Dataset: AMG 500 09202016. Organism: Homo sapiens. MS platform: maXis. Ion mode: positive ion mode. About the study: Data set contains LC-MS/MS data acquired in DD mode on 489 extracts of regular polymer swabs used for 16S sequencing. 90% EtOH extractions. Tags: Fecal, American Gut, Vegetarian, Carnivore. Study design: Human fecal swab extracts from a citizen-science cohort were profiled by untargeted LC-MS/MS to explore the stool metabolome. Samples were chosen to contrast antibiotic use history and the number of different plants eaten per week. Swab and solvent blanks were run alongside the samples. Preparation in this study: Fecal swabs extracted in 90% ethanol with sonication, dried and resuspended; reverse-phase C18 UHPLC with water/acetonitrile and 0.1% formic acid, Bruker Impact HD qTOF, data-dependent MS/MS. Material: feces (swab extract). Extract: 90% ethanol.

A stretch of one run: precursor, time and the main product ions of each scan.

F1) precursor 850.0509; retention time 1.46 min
| Ion m/z | Abund (%) |
| :--- | :--- |
| 212.9156 | 4 |
| 227.9267 | 8 |
| 228.9132 | 4 |
| 236.9610 | 3 |
| 244.9291 | 4 |
| 245.9409 | 18 |
| 246.9274 | 3 |
| 248.9141 | 5 |
| 317.9384 | 6 |
| 359.9515 | 4 |
| 543.9647 | 3 |
| 563.9600 | 5 |
| 655.9772 | 3 |
| 675.9842 | 17 |
| 693.9938 | 4 |
| 808.0002 | 100 |
| 809.0012 | 17 |
| 850.0473 | 10 |

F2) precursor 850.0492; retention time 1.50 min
| Ion m/z | Abund (%) |
| :--- | :--- |
| 227.9260 | 3 |
| 234.9674 | 3 |
| 243.9419 | 7 |
| 245.9389 | 11 |
| 246.9248 | 5 |
| 247.9314 | 3 |
| 328.9633 | 4 |
| 337.9387 | 4 |
| 359.9438 | 3 |
| 451.9597 | 6 |
| 543.9639 | 5 |
| 563.9594 | 5 |
| 583.9703 | 5 |
| 675.9822 | 6 |
| 807.9999 | 100 |
| 809.0016 | 21 |
| 850.0473 | 11 |

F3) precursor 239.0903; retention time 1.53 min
| Ion m/z | Abund (%) |
| :--- | :--- |
| 89.0624 | 8 |
| 90.0547 | 9 |
| 97.9688 | 11 |
| 100.9686 | 9 |
| 102.9501 | 9 |
| 106.9812 | 11 |
| 123.1191 | 9 |
| 133.0891 | 22 |
| 133.9494 | 12 |
| 134.9572 | 8 |
| 175.1277 | 11 |
| 198.0184 | 9 |
| 211.0250 | 9 |
| 216.0362 | 55 |
| 218.0283 | 8 |
| 226.9413 | 9 |
| 234.0390 | 22 |
| 239.0902 | 100 |

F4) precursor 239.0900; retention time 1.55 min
| Ion m/z | Abund (%) |
| :--- | :--- |
| 91.0734 | 11 |
| 97.9662 | 9 |
| 116.9828 | 9 |
| 133.9648 | 9 |
| 155.1810 | 9 |
| 167.0637 | 9 |
| 170.9914 | 11 |
| 175.1205 | 12 |
| 176.1298 | 12 |
| 189.9583 | 11 |
| 215.0526 | 9 |
| 216.0314 | 25 |
| 221.0444 | 9 |
| 221.1287 | 45 |
| 222.0823 | 15 |
| 222.1111 | 9 |
| 234.0452 | 12 |
| 239.0887 | 100 |

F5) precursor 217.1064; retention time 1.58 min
| Ion m/z | Abund (%) |
| :--- | :--- |
| 84.9585 | 5 |
| 98.9759 | 5 |
| 111.0483 | 5 |
| 113.0623 | 10 |
| 113.9664 | 4 |
| 131.9747 | 5 |
| 135.9709 | 3 |
| 151.9408 | 3 |
| 155.0791 | 4 |
| 157.1350 | 5 |
| 170.9659 | 5 |
| 173.0795 | 10 |
| 187.0735 | 5 |
| 193.0206 | 7 |
| 195.0371 | 5 |
| 211.0093 | 4 |
| 212.9592 | 5 |
| 217.1062 | 100 |

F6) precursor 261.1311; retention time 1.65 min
| Ion m/z | Abund (%) |
| :--- | :--- |
| 102.0539 | 31 |
| 107.0492 | 94 |
| 116.0709 | 75 |
| 125.9972 | 58 |
| 144.0833 | 52 |
| 147.0241 | 85 |
| 163.1482 | 88 |
| 172.9956 | 96 |
| 188.1212 | 73 |
| 191.0248 | 100 |
| 193.0000 | 79 |
| 211.0668 | 58 |
| 214.9301 | 29 |

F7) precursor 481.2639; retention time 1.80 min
| Ion m/z | Abund (%) |
| :--- | :--- |
| 86.0983 | 4 |
| 162.0913 | 4 |
| 193.0455 | 3 |
| 207.0879 | 4 |
| 230.1168 | 4 |
| 233.2324 | 4 |
| 258.9286 | 3 |
| 285.9257 | 4 |
| 286.8044 | 4 |
| 286.8272 | 4 |
| 370.9160 | 4 |
| 397.7452 | 4 |
| 413.1718 | 3 |
| 418.1118 | 4 |
| 479.1136 | 5 |
| 479.1837 | 5 |
| 479.3181 | 4 |
| 481.2613 | 100 |

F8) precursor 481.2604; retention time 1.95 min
| Ion m/z | Abund (%) |
| :--- | :--- |
| 84.0832 | 4 |
| 171.0904 | 5 |
| 183.0358 | 4 |
| 206.0638 | 4 |
| 206.0984 | 3 |
| 227.2020 | 4 |
| 255.9445 | 4 |
| 280.1093 | 4 |
| 287.0337 | 5 |
| 290.9992 | 4 |
| 326.0940 | 4 |
| 329.0643 | 6 |
| 335.1078 | 4 |
| 337.1074 | 6 |
| 393.2238 | 4 |
| 426.9800 | 3 |
| 450.3021 | 3 |
| 481.2634 | 100 |

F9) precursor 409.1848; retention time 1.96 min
| Ion m/z | Abund (%) |
| :--- | :--- |
| 115.9573 | 5 |
| 136.0750 | 5 |
| 213.0324 | 6 |
| 216.9311 | 6 |
| 216.9839 | 7 |
| 263.0368 | 6 |
| 285.0954 | 5 |
| 317.2353 | 6 |
| 318.0917 | 6 |
| 332.7999 | 7 |
| 349.1789 | 9 |
| 353.2943 | 8 |
| 357.2323 | 10 |
| 371.2151 | 6 |
| 381.2185 | 6 |
| 407.1447 | 10 |
| 407.1918 | 51 |
| 409.1829 | 100 |

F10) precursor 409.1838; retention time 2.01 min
| Ion m/z | Abund (%) |
| :--- | :--- |
| 118.9240 | 3 |
| 194.0858 | 5 |
| 229.9857 | 4 |
| 245.1873 | 4 |
| 255.0862 | 5 |
| 285.0974 | 3 |
| 289.1596 | 6 |
| 329.0986 | 3 |
| 336.0319 | 4 |
| 339.2176 | 11 |
| 344.8754 | 3 |
| 349.1815 | 12 |
| 359.2429 | 4 |
| 365.8371 | 4 |
| 371.2219 | 5 |
| 382.3433 | 5 |
| 407.1900 | 100 |
| 409.1831 | 50 |

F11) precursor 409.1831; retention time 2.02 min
| Ion m/z | Abund (%) |
| :--- | :--- |
| 97.0285 | 5 |
| 104.0529 | 8 |
| 115.0568 | 5 |
| 164.1070 | 5 |
| 167.0653 | 5 |
| 172.0799 | 7 |
| 200.1466 | 5 |
| 233.1578 | 6 |
| 283.0292 | 5 |
| 335.1574 | 6 |
| 340.2267 | 9 |
| 341.2434 | 12 |
| 349.1819 | 17 |
| 353.2101 | 4 |
| 357.2292 | 11 |
| 387.3932 | 5 |
| 407.1910 | 100 |
| 409.1820 | 77 |

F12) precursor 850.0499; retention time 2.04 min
| Ion m/z | Abund (%) |
| :--- | :--- |
| 183.9530 | 4 |
| 227.9234 | 4 |
| 245.9374 | 13 |
| 246.9234 | 4 |
| 299.9289 | 5 |
| 339.9388 | 5 |
| 359.9515 | 8 |
| 431.9565 | 4 |
| 543.9595 | 5 |
| 563.9637 | 7 |
| 564.0081 | 4 |
| 655.9762 | 8 |
| 675.9836 | 11 |
| 676.9825 | 4 |
| 693.9898 | 4 |
| 808.0031 | 100 |
| 809.0073 | 16 |
| 810.0181 | 7 |

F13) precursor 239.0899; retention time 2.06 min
| Ion m/z | Abund (%) |
| :--- | :--- |
| 106.0747 | 8 |
| 113.9651 | 10 |
| 133.0880 | 9 |
| 134.8992 | 9 |
| 169.9245 | 9 |
| 170.9315 | 9 |
| 188.9238 | 8 |
| 196.9970 | 8 |
| 199.9967 | 4 |
| 202.1014 | 11 |
| 213.9230 | 6 |
| 214.9223 | 6 |
| 216.1973 | 4 |
| 216.9331 | 5 |
| 217.0113 | 8 |
| 225.0749 | 10 |
| 232.9396 | 10 |
| 239.0884 | 100 |

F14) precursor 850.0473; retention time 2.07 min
| Ion m/z | Abund (%) |
| :--- | :--- |
| 173.9979 | 4 |
| 212.9150 | 4 |
| 227.9212 | 5 |
| 228.9204 | 3 |
| 245.9380 | 8 |
| 246.9173 | 5 |
| 248.9187 | 3 |
| 291.9513 | 3 |
| 359.9518 | 4 |
| 431.9502 | 3 |
| 432.9383 | 4 |
| 563.9705 | 4 |
| 655.9677 | 5 |
| 675.9850 | 12 |
| 807.9989 | 100 |
| 809.0090 | 12 |
| 810.0020 | 5 |
| 850.0530 | 11 |

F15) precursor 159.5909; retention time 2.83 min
| Ion m/z | Abund (%) |
| :--- | :--- |
| 77.0474 | 36 |
| 112.1167 | 25 |
| 119.0599 | 28 |
| 132.0910 | 17 |
| 135.9461 | 42 |
| 146.9593 | 100 |
| 151.0208 | 43 |
| 153.9584 | 24 |

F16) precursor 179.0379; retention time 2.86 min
| Ion m/z | Abund (%) |
| :--- | :--- |
| 90.0341 | 5 |
| 91.0530 | 8 |
| 116.0532 | 8 |
| 123.0806 | 5 |
| 138.0162 | 15 |
| 144.0746 | 8 |
| 151.0135 | 14 |
| 166.1509 | 3 |
| 169.0572 | 8 |
| 179.0372 | 100 |

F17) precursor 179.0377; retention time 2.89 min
| Ion m/z | Abund (%) |
| :--- | :--- |
| 91.0571 | 11 |
| 119.0770 | 3 |
| 127.0459 | 7 |
| 138.0118 | 2 |
| 151.0209 | 13 |
| 152.0223 | 3 |
| 153.0164 | 8 |
| 161.0699 | 4 |
| 169.0325 | 6 |
| 169.0944 | 6 |
| 171.0706 | 3 |
| 179.0374 | 100 |

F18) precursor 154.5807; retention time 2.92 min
| Ion m/z | Abund (%) |
| :--- | :--- |
| 85.0618 | 26 |
| 103.0332 | 91 |
| 113.9635 | 22 |
| 117.0570 | 31 |
| 126.1246 | 33 |
| 128.0501 | 66 |
| 142.0488 | 21 |
| 143.0629 | 31 |
| 146.0802 | 100 |
| 149.9591 | 22 |
| 151.0168 | 47 |

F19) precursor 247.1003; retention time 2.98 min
| Ion m/z | Abund (%) |
| :--- | :--- |
| 119.0884 | 5 |
| 129.1006 | 11 |
| 130.0701 | 16 |
| 130.1569 | 5 |
| 144.0933 | 9 |
| 158.0612 | 8 |
| 163.0250 | 13 |
| 165.0898 | 5 |
| 179.0384 | 47 |
| 190.0330 | 8 |
| 191.0324 | 20 |
| 195.1145 | 13 |
| 219.0918 | 12 |
| 219.1801 | 9 |
| 247.0996 | 100 |

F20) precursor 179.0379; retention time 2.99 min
| Ion m/z | Abund (%) |
| :--- | :--- |
| 116.0521 | 6 |
| 117.0748 | 4 |
| 121.0624 | 3 |
| 122.0899 | 3 |
| 123.0807 | 2 |
| 125.9641 | 3 |
| 138.0093 | 3 |
| 143.0570 | 1 |
| 143.0736 | 2 |
| 151.0186 | 6 |
| 152.0213 | 3 |
| 153.0182 | 4 |
| 154.0231 | 3 |
| 154.0828 | 5 |
| 167.0290 | 2 |
| 179.0377 | 100 |

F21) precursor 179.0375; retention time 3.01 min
| Ion m/z | Abund (%) |
| :--- | :--- |
| 119.0496 | 7 |
| 120.0522 | 5 |
| 136.0831 | 4 |
| 150.0091 | 3 |
| 151.0214 | 4 |
| 152.0248 | 7 |
| 154.0878 | 11 |
| 177.0261 | 4 |
| 179.0375 | 100 |

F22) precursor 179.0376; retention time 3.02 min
| Ion m/z | Abund (%) |
| :--- | :--- |
| 105.0713 | 6 |
| 106.0775 | 10 |
| 123.0807 | 6 |
| 134.0688 | 4 |
| 144.0670 | 2 |
| 150.0561 | 8 |
| 151.0187 | 12 |
| 153.0139 | 6 |
| 160.1076 | 6 |
| 179.0381 | 100 |

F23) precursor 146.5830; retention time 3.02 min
| Ion m/z | Abund (%) |
| :--- | :--- |
| 84.0424 | 61 |
| 85.0377 | 74 |
| 86.0959 | 54 |
| 104.0877 | 100 |
| 112.1161 | 67 |
| 118.0644 | 83 |
| 127.0413 | 53 |
| 128.0484 | 32 |
| 138.8717 | 25 |

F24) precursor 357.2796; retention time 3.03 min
| Ion m/z | Abund (%) |
| :--- | :--- |
| 95.0860 | 15 |
| 105.0718 | 17 |
| 117.0704 | 13 |
| 119.0859 | 24 |
| 121.1020 | 14 |
| 123.0809 | 13 |
| 145.1034 | 14 |
| 147.1180 | 16 |
| 159.1156 | 14 |
| 163.1487 | 12 |
| 221.1528 | 21 |
| 235.1330 | 21 |
| 235.1727 | 17 |
| 237.1498 | 14 |
| 261.1840 | 15 |
| 355.1788 | 15 |
| 355.2576 | 23 |
| 357.2775 | 100 |

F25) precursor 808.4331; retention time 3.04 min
| Ion m/z | Abund (%) |
| :--- | :--- |
| 158.1548 | 9 |
| 179.0381 | 9 |
| 191.0383 | 5 |
| 247.1003 | 49 |
| 248.1025 | 9 |
| 249.0969 | 12 |
| 336.1841 | 100 |
| 337.1873 | 17 |
| 338.1816 | 27 |

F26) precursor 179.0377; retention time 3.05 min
| Ion m/z | Abund (%) |
| :--- | :--- |
| 81.0713 | 6 |
| 83.0857 | 5 |
| 91.0567 | 5 |
| 92.0565 | 7 |
| 116.0511 | 7 |
| 119.0854 | 6 |
| 151.0182 | 6 |
| 153.0140 | 6 |
| 154.0799 | 7 |
| 156.0730 | 8 |
| 161.1313 | 5 |
| 179.0369 | 100 |

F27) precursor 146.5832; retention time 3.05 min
| Ion m/z | Abund (%) |
| :--- | :--- |
| 84.0847 | 95 |
| 86.0988 | 80 |
| 98.0953 | 100 |
| 118.0680 | 78 |
| 143.0575 | 78 |

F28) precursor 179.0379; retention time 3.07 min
| Ion m/z | Abund (%) |
| :--- | :--- |
| 91.0574 | 8 |
| 108.0907 | 8 |
| 116.0515 | 12 |
| 119.0510 | 7 |
| 121.0980 | 5 |
| 132.9535 | 10 |
| 144.0671 | 9 |
| 150.9687 | 5 |
| 151.0155 | 20 |
| 152.0267 | 5 |
| 153.0204 | 12 |
| 154.0849 | 9 |
| 155.0729 | 13 |
| 165.0102 | 10 |
| 179.0389 | 100 |

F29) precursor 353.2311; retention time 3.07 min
| Ion m/z | Abund (%) |
| :--- | :--- |
| 81.0686 | 3 |
| 89.0619 | 4 |
| 95.0508 | 4 |
| 109.0999 | 5 |
| 143.0506 | 3 |
| 149.0652 | 3 |
| 151.1121 | 5 |
| 170.0955 | 3 |
| 179.0377 | 8 |
| 205.0554 | 3 |
| 205.0917 | 4 |
| 233.1175 | 3 |
| 248.0961 | 3 |
| 293.1366 | 5 |
| 348.7541 | 3 |
| 351.1452 | 7 |
| 351.2131 | 7 |
| 353.2297 | 100 |

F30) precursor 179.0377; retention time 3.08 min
| Ion m/z | Abund (%) |
| :--- | :--- |
| 91.0519 | 9 |
| 102.9485 | 6 |
| 105.0464 | 6 |
| 110.9964 | 5 |
| 117.0579 | 8 |
| 119.0504 | 6 |
| 120.0537 | 4 |
| 139.0694 | 7 |
| 144.0695 | 8 |
| 149.0069 | 9 |
| 167.1272 | 7 |
| 168.0604 | 8 |
| 168.1590 | 2 |
| 169.0724 | 11 |
| 170.9502 | 3 |
| 173.9832 | 10 |
| 179.0370 | 100 |

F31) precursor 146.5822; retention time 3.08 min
| Ion m/z | Abund (%) |
| :--- | :--- |
| 85.0419 | 39 |
| 130.0805 | 46 |
| 133.0686 | 100 |
| 142.9635 | 83 |

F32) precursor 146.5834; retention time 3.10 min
| Ion m/z | Abund (%) |
| :--- | :--- |
| 84.0809 | 68 |
| 85.0412 | 41 |
| 141.0530 | 44 |
| 144.0693 | 100 |

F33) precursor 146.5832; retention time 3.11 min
| Ion m/z | Abund (%) |
| :--- | :--- |
| 78.9946 | 43 |
| 112.0194 | 80 |
| 123.9647 | 16 |
| 125.0400 | 41 |
| 143.0630 | 32 |
| 144.0697 | 100 |

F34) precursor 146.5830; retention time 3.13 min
| Ion m/z | Abund (%) |
| :--- | :--- |
| 85.0418 | 100 |
| 98.0967 | 58 |
| 129.0743 | 81 |
| 144.0715 | 58 |

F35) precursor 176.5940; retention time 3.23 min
| Ion m/z | Abund (%) |
| :--- | :--- |
| 95.0842 | 28 |
| 98.0974 | 25 |
| 103.0339 | 85 |
| 111.0244 | 30 |
| 135.0331 | 15 |
| 139.0698 | 28 |
| 152.8925 | 17 |
| 152.9751 | 14 |
| 153.0840 | 100 |
| 153.9527 | 33 |
| 154.0786 | 41 |
| 155.1606 | 28 |
| 161.0318 | 34 |
| 163.0149 | 27 |
| 166.0273 | 48 |
| 168.0213 | 41 |
| 168.0929 | 44 |
| 169.0878 | 36 |

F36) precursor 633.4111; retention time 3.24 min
| Ion m/z | Abund (%) |
| :--- | :--- |
| 131.0596 | 4 |
| 133.0908 | 5 |
| 200.1267 | 17 |
| 228.1272 | 6 |
| 246.1348 | 14 |
| 247.1006 | 10 |
| 336.1858 | 7 |
| 353.2472 | 4 |
| 388.2855 | 100 |
| 389.2884 | 22 |
| 390.2866 | 4 |
| 490.3172 | 11 |
| 497.3738 | 5 |
| 502.3096 | 5 |
| 543.3784 | 22 |
| 544.3773 | 6 |
| 630.4116 | 4 |
| 633.4115 | 66 |

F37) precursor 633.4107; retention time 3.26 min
| Ion m/z | Abund (%) |
| :--- | :--- |
| 89.0589 | 5 |
| 200.1268 | 15 |
| 228.1238 | 7 |
| 244.1174 | 14 |
| 245.1537 | 4 |
| 246.1354 | 29 |
| 247.1026 | 9 |
| 336.1817 | 12 |
| 388.2845 | 100 |
| 389.2890 | 25 |
| 394.2727 | 9 |
| 454.2920 | 5 |
| 490.3209 | 8 |
| 543.3785 | 14 |
| 544.3818 | 8 |
| 630.4143 | 9 |
| 631.3630 | 4 |
| 633.4119 | 82 |

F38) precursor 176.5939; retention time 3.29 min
| Ion m/z | Abund (%) |
| :--- | :--- |
| 98.0984 | 39 |
| 123.1123 | 25 |
| 126.1227 | 28 |
| 126.9199 | 50 |
| 128.0234 | 45 |
| 130.1268 | 45 |
| 133.1019 | 33 |
| 135.0491 | 33 |
| 138.0171 | 46 |
| 140.1469 | 72 |
| 150.0143 | 35 |
| 153.0861 | 35 |
| 154.0726 | 43 |
| 159.0851 | 25 |
| 160.0633 | 29 |
| 163.0193 | 72 |
| 166.0300 | 72 |
| 168.0890 | 100 |

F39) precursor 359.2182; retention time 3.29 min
| Ion m/z | Abund (%) |
| :--- | :--- |
| 81.0715 | 45 |
| 93.0717 | 67 |
| 105.0498 | 26 |
| 109.1039 | 36 |
| 135.1168 | 48 |
| 136.0641 | 32 |
| 143.0941 | 39 |
| 159.1313 | 28 |
| 174.1323 | 28 |
| 179.0370 | 40 |
| 216.1220 | 41 |
| 259.0907 | 28 |
| 275.2039 | 29 |
| 298.2046 | 27 |
| 337.2159 | 40 |
| 341.2578 | 58 |
| 357.1875 | 33 |
| 357.2608 | 100 |

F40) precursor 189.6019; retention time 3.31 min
| Ion m/z | Abund (%) |
| :--- | :--- |
| 87.0442 | 69 |
| 114.1318 | 22 |
| 117.0575 | 20 |
| 121.9742 | 23 |
| 143.0627 | 22 |
| 144.0429 | 18 |
| 144.0685 | 18 |
| 151.0258 | 18 |
| 151.0629 | 35 |
| 156.0670 | 31 |
| 160.0930 | 100 |
| 164.0266 | 16 |
| 169.1090 | 42 |
| 171.0787 | 18 |
| 176.0786 | 23 |
| 179.0312 | 60 |
| 181.0347 | 23 |
| 182.0339 | 14 |

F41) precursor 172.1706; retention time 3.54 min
| Ion m/z | Abund (%) |
| :--- | :--- |
| 88.0750 | 10 |
| 102.0933 | 7 |
| 129.0677 | 13 |
| 172.1722 | 100 |

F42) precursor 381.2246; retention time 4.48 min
| Ion m/z | Abund (%) |
| :--- | :--- |
| 95.0906 | 10 |
| 106.1015 | 8 |
| 109.0671 | 6 |
| 113.0612 | 6 |
| 116.0721 | 9 |
| 123.1211 | 9 |
| 135.1119 | 6 |
| 149.0865 | 6 |
| 177.1214 | 9 |
| 203.1777 | 10 |
| 321.2065 | 39 |
| 322.2105 | 12 |
| 336.1472 | 8 |
| 369.1434 | 9 |
| 379.1610 | 8 |
| 379.2151 | 13 |
| 379.2558 | 13 |
| 381.2229 | 100 |

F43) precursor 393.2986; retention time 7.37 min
| Ion m/z | Abund (%) |
| :--- | :--- |
| 95.0889 | 2 |
| 111.1184 | 2 |
| 125.0879 | 2 |
| 149.0233 | 31 |
| 150.0240 | 3 |
| 155.1099 | 2 |
| 161.0399 | 4 |
| 167.0343 | 3 |
| 177.0692 | 2 |
| 200.1148 | 2 |
| 200.1824 | 2 |
| 233.0686 | 2 |
| 319.2336 | 3 |
| 321.2746 | 2 |
| 375.3235 | 2 |
| 391.3004 | 3 |
| 391.3788 | 4 |
| 393.2969 | 100 |

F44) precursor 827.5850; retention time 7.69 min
| Ion m/z | Abund (%) |
| :--- | :--- |
| 133.0862 | 1 |
| 171.1388 | 8 |
| 172.1425 | 1 |
| 175.1385 | 1 |
| 199.1692 | 1 |
| 227.2016 | 12 |
| 228.2045 | 3 |
| 255.2309 | 1 |
| 309.2803 | 5 |
| 310.2818 | 4 |
| 311.2846 | 1 |
| 367.3575 | 5 |
| 368.3590 | 2 |
| 545.3310 | 1 |
| 823.6330 | 3 |
| 824.6376 | 3 |
| 825.6271 | 1 |
| 827.5858 | 100 |

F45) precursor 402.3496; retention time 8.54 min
| Ion m/z | Abund (%) |
| :--- | :--- |
| 83.0874 | 2 |
| 108.0571 | 2 |
| 109.0636 | 2 |
| 121.0638 | 4 |
| 123.0435 | 3 |
| 124.0539 | 2 |
| 136.0531 | 13 |
| 137.0606 | 51 |
| 138.0673 | 16 |
| 149.0598 | 3 |
| 149.1003 | 3 |
| 150.0663 | 4 |
| 163.0773 | 6 |
| 177.0925 | 23 |
| 178.0975 | 4 |
| 192.1130 | 2 |
| 402.3503 | 100 |

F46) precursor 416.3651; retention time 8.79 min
| Ion m/z | Abund (%) |
| :--- | :--- |
| 122.0721 | 3 |
| 123.0813 | 10 |
| 135.0823 | 3 |
| 150.0681 | 17 |
| 151.0759 | 84 |
| 152.0813 | 9 |
| 164.0863 | 3 |
| 177.0931 | 3 |
| 189.0897 | 5 |
| 191.1070 | 16 |
| 205.1230 | 3 |
| 416.3655 | 100 |

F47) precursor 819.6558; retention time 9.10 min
| Ion m/z | Abund (%) |
| :--- | :--- |
| 227.2014 | 80 |
| 228.2057 | 12 |
| 255.2328 | 100 |
| 256.2370 | 15 |
| 283.2638 | 95 |
| 284.2675 | 19 |
| 311.2958 | 73 |
| 312.2982 | 14 |

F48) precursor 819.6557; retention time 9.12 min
| Ion m/z | Abund (%) |
| :--- | :--- |
| 227.2012 | 100 |
| 228.2055 | 16 |
| 255.2334 | 72 |
| 256.2357 | 12 |
| 283.2641 | 66 |
| 284.2697 | 12 |
| 311.2952 | 88 |
| 312.2984 | 19 |

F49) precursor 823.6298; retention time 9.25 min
| Ion m/z | Abund (%) |
| :--- | :--- |
| 117.0859 | 1 |
| 209.1602 | 1 |
| 227.1991 | 3 |
| 255.2324 | 2 |
| 257.2411 | 1 |
| 283.2716 | 1 |
| 284.2768 | 1 |
| 309.2821 | 2 |
| 310.2953 | 1 |
| 311.2912 | 2 |
| 312.2981 | 1 |
| 541.3692 | 2 |
| 807.5574 | 1 |
| 819.6689 | 1 |
| 820.6885 | 8 |
| 821.6985 | 5 |
| 822.0157 | 1 |
| 823.6288 | 100 |

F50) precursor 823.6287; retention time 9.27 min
| Ion m/z | Abund (%) |
| :--- | :--- |
| 117.1024 | 2 |
| 227.2043 | 7 |
| 228.1967 | 2 |
| 255.2341 | 4 |
| 283.2611 | 4 |
| 284.2533 | 1 |
| 309.2823 | 4 |
| 311.2976 | 10 |
| 728.4990 | 2 |
| 738.6113 | 1 |
| 819.4330 | 1 |
| 819.5585 | 2 |
| 819.6836 | 3 |
| 820.5217 | 2 |
| 820.6837 | 9 |
| 821.3216 | 1 |
| 821.7026 | 3 |
| 823.6313 | 100 |

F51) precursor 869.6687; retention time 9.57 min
| Ion m/z | Abund (%) |
| :--- | :--- |
| 283.2622 | 5 |
| 284.2646 | 2 |
| 285.2731 | 1 |
| 574.2484 | 1 |
| 581.4452 | 1 |
| 613.3877 | 1 |
| 838.9041 | 1 |
| 865.5613 | 1 |
| 865.7129 | 3 |
| 866.7178 | 1 |
| 869.6682 | 100 |

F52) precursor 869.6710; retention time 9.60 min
| Ion m/z | Abund (%) |
| :--- | :--- |
| 89.0591 | 1 |
| 258.2320 | 1 |
| 283.2185 | 1 |
| 283.2658 | 8 |
| 284.2696 | 7 |
| 309.2729 | 1 |
| 311.2922 | 2 |
| 487.3575 | 1 |
| 613.4363 | 1 |
| 614.4255 | 1 |
| 864.4357 | 1 |
| 865.7115 | 3 |
| 866.3798 | 1 |
| 866.7196 | 2 |
| 868.1572 | 2 |
| 869.6657 | 100 |

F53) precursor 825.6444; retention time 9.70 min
| Ion m/z | Abund (%) |
| :--- | :--- |
| 117.0915 | 1 |
| 182.1600 | 1 |
| 255.2290 | 1 |
| 283.2690 | 1 |
| 284.2647 | 5 |
| 309.2876 | 1 |
| 325.2768 | 1 |
| 437.2870 | 1 |
| 543.3742 | 1 |
| 569.4001 | 2 |
| 745.8187 | 1 |
| 796.2566 | 1 |
| 796.4141 | 2 |
| 821.6855 | 2 |
| 822.6702 | 1 |
| 823.4048 | 1 |
| 823.5400 | 2 |
| 825.6408 | 100 |

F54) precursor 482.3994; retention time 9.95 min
| Ion m/z | Abund (%) |
| :--- | :--- |
| 87.0433 | 3 |
| 119.0722 | 4 |
| 149.1423 | 4 |
| 152.1167 | 3 |
| 158.0999 | 3 |
| 282.2246 | 4 |
| 283.2363 | 3 |
| 310.2196 | 10 |
| 336.2291 | 9 |
| 337.2411 | 3 |
| 372.3791 | 3 |
| 420.3524 | 4 |
| 435.3877 | 7 |
| 436.3888 | 4 |
| 464.3882 | 69 |
| 465.3909 | 23 |
| 479.4935 | 3 |
| 482.4002 | 100 |

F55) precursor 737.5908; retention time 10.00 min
| Ion m/z | Abund (%) |
| :--- | :--- |
| 80.0487 | 1 |
| 175.1350 | 3 |
| 283.2722 | 5 |
| 284.2680 | 1 |
| 302.2813 | 3 |
| 309.2765 | 3 |
| 361.2984 | 1 |
| 362.3180 | 1 |
| 481.3515 | 2 |
| 516.4771 | 1 |
| 612.7440 | 1 |
| 659.1412 | 1 |
| 707.2377 | 1 |
| 734.9649 | 1 |
| 735.4592 | 5 |
| 735.5568 | 2 |
| 735.5792 | 2 |
| 737.5909 | 100 |

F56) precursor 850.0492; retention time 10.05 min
| Ion m/z | Abund (%) |
| :--- | :--- |
| 117.0922 | 5 |
| 175.1327 | 4 |
| 228.9114 | 7 |
| 245.9334 | 4 |
| 246.9231 | 4 |
| 254.9702 | 3 |
| 283.2610 | 5 |
| 284.2669 | 5 |
| 311.2909 | 3 |
| 312.2977 | 3 |
| 319.9304 | 3 |
| 655.9665 | 4 |
| 675.9797 | 11 |
| 684.6402 | 4 |
| 807.9997 | 100 |
| 809.0041 | 13 |
| 850.0588 | 7 |

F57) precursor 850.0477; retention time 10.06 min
| Ion m/z | Abund (%) |
| :--- | :--- |
| 117.0902 | 9 |
| 175.9883 | 8 |
| 227.9295 | 8 |
| 228.9110 | 5 |
| 234.9603 | 5 |
| 243.9412 | 6 |
| 245.9380 | 19 |
| 248.9196 | 6 |
| 254.9721 | 5 |
| 311.2948 | 6 |
| 312.2961 | 6 |
| 451.9579 | 6 |
| 543.9636 | 6 |
| 655.9740 | 8 |
| 675.9803 | 14 |
| 695.9870 | 5 |
| 808.0001 | 100 |
| 809.0106 | 24 |

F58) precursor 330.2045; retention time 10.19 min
| Ion m/z | Abund (%) |
| :--- | :--- |
| 107.0570 | 40 |
| 117.1013 | 13 |
| 124.0890 | 89 |
| 148.0882 | 43 |
| 165.1167 | 24 |
| 166.0927 | 14 |
| 186.0909 | 23 |
| 207.1243 | 100 |
| 208.1335 | 22 |
| 213.1207 | 15 |
| 230.1425 | 19 |
| 233.0027 | 18 |
| 272.1552 | 19 |
| 282.9313 | 16 |
| 286.9131 | 14 |
| 308.9017 | 25 |
| 313.2719 | 15 |
| 326.9232 | 15 |

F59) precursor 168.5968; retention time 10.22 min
| Ion m/z | Abund (%) |
| :--- | :--- |
| 84.9604 | 41 |
| 85.9479 | 43 |
| 110.0641 | 51 |
| 126.1327 | 36 |
| 142.0550 | 40 |
| 143.9941 | 23 |
| 144.9571 | 40 |
| 151.0195 | 59 |
| 160.0901 | 100 |
| 163.0181 | 70 |

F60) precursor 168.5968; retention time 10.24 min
| Ion m/z | Abund (%) |
| :--- | :--- |
| 102.9650 | 95 |
| 114.9518 | 44 |
| 142.1575 | 100 |
| 155.0526 | 87 |

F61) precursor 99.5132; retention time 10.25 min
| Ion m/z | Abund (%) |
| :--- | :--- |
| 87.0038 | 17 |
| 88.0031 | 19 |
| 95.9962 | 9 |
| 96.0107 | 34 |
| 97.0109 | 100 |
| 97.0896 | 7 |
| 98.0067 | 18 |

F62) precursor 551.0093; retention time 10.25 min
| Ion m/z | Abund (%) |
| :--- | :--- |
| 92.9487 | 23 |
| 95.0113 | 50 |
| 115.9640 | 92 |
| 117.9595 | 43 |
| 133.9749 | 68 |
| 135.9688 | 19 |
| 212.9169 | 23 |
| 229.9213 | 36 |
| 246.9221 | 30 |
| 247.9331 | 31 |
| 453.9503 | 21 |
| 480.9924 | 38 |
| 527.9939 | 100 |
| 528.4993 | 19 |
| 528.9905 | 21 |
| 536.9955 | 67 |
| 537.4947 | 20 |
| 537.9951 | 23 |

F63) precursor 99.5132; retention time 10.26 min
| Ion m/z | Abund (%) |
| :--- | :--- |
| 87.0050 | 34 |
| 88.0058 | 20 |
| 89.0024 | 4 |
| 96.0093 | 28 |
| 97.0106 | 100 |
| 98.0103 | 5 |

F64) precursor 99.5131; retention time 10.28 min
| Ion m/z | Abund (%) |
| :--- | :--- |
| 76.9340 | 4 |
| 79.0016 | 4 |
| 87.0057 | 81 |
| 88.0058 | 31 |
| 89.0065 | 7 |
| 89.9499 | 3 |
| 90.9483 | 4 |
| 91.9274 | 6 |
| 96.0098 | 87 |
| 97.0104 | 100 |

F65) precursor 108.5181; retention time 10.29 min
| Ion m/z | Abund (%) |
| :--- | :--- |
| 77.0020 | 10 |
| 77.9964 | 9 |
| 86.0082 | 100 |
| 86.8673 | 12 |
| 87.0050 | 99 |
| 87.8985 | 10 |
| 89.9074 | 28 |
| 94.0116 | 23 |
| 95.0119 | 44 |
| 96.0103 | 52 |
| 97.0131 | 41 |
| 97.9497 | 49 |
| 105.0156 | 23 |
| 105.0473 | 29 |

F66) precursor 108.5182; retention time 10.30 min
| Ion m/z | Abund (%) |
| :--- | :--- |
| 80.0129 | 14 |
| 86.0079 | 64 |
| 87.0047 | 100 |
| 88.0059 | 18 |
| 95.0167 | 13 |
| 96.0097 | 51 |
| 96.0675 | 11 |
| 97.0087 | 24 |
| 98.0158 | 15 |
| 98.9495 | 9 |
| 104.0167 | 11 |
| 105.0143 | 9 |
| 107.0128 | 13 |

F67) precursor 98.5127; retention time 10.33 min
| Ion m/z | Abund (%) |
| :--- | :--- |
| 74.9571 | 8 |
| 77.9985 | 23 |
| 79.0852 | 6 |
| 87.0047 | 100 |
| 88.9516 | 6 |
| 92.9482 | 4 |
| 95.0123 | 10 |
| 96.0106 | 92 |
| 97.0102 | 38 |

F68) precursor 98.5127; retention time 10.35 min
| Ion m/z | Abund (%) |
| :--- | :--- |
| 86.0069 | 8 |
| 87.0040 | 100 |
| 87.0739 | 8 |
| 88.0084 | 8 |
| 88.0237 | 10 |
| 95.0170 | 8 |
| 96.0102 | 88 |
| 96.9991 | 5 |

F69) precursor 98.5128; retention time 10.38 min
| Ion m/z | Abund (%) |
| :--- | :--- |
| 74.9779 | 4 |
| 84.9633 | 9 |
| 86.0078 | 7 |
| 86.9543 | 6 |
| 87.0055 | 33 |
| 87.0267 | 5 |
| 90.9477 | 5 |
| 95.0100 | 6 |
| 96.0102 | 100 |
| 96.1222 | 9 |

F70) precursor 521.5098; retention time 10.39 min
| Ion m/z | Abund (%) |
| :--- | :--- |
| 185.9495 | 15 |
| 210.8932 | 11 |
| 245.9336 | 10 |
| 246.9168 | 14 |
| 247.9379 | 24 |
| 404.4929 | 13 |
| 420.7663 | 11 |
| 433.9505 | 10 |
| 442.4849 | 39 |
| 451.4912 | 50 |
| 453.9940 | 10 |
| 466.8489 | 13 |
| 477.2482 | 11 |
| 498.4958 | 80 |
| 498.9876 | 11 |
| 499.1111 | 15 |
| 507.5005 | 100 |
| 517.5238 | 10 |

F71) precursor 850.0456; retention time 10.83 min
| Ion m/z | Abund (%) |
| :--- | :--- |
| 228.9245 | 3 |
| 244.9276 | 3 |
| 245.9389 | 7 |
| 246.9225 | 9 |
| 264.9370 | 3 |
| 431.9483 | 6 |
| 543.9669 | 4 |
| 563.9673 | 5 |
| 675.9840 | 9 |
| 693.9833 | 3 |
| 808.0028 | 100 |
| 809.0106 | 20 |
| 850.0487 | 16 |

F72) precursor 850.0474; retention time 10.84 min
| Ion m/z | Abund (%) |
| :--- | :--- |
| 173.9931 | 4 |
| 175.9892 | 5 |
| 212.9218 | 4 |
| 235.9807 | 4 |
| 245.9361 | 11 |
| 246.9259 | 12 |
| 247.9315 | 4 |
| 248.9188 | 5 |
| 299.9272 | 5 |
| 523.9459 | 5 |
| 543.9474 | 4 |
| 635.9603 | 4 |
| 675.9894 | 8 |
| 676.9688 | 4 |
| 693.9880 | 6 |
| 807.9999 | 100 |
| 809.0064 | 14 |
| 850.0454 | 9 |

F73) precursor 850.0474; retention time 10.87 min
| Ion m/z | Abund (%) |
| :--- | :--- |
| 122.9709 | 3 |
| 243.9436 | 3 |
| 245.9432 | 13 |
| 247.9437 | 4 |
| 261.9658 | 3 |
| 268.9294 | 4 |
| 275.9211 | 3 |
| 299.9278 | 6 |
| 431.9525 | 5 |
| 451.9550 | 4 |
| 523.9559 | 5 |
| 543.9697 | 6 |
| 563.9556 | 4 |
| 598.7858 | 4 |
| 666.7033 | 4 |
| 675.9860 | 13 |
| 808.0029 | 100 |
| 809.0057 | 17 |

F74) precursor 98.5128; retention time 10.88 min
| Ion m/z | Abund (%) |
| :--- | :--- |
| 77.9999 | 16 |
| 81.9381 | 11 |
| 87.0055 | 94 |
| 88.9015 | 6 |
| 90.9503 | 8 |
| 96.0109 | 100 |
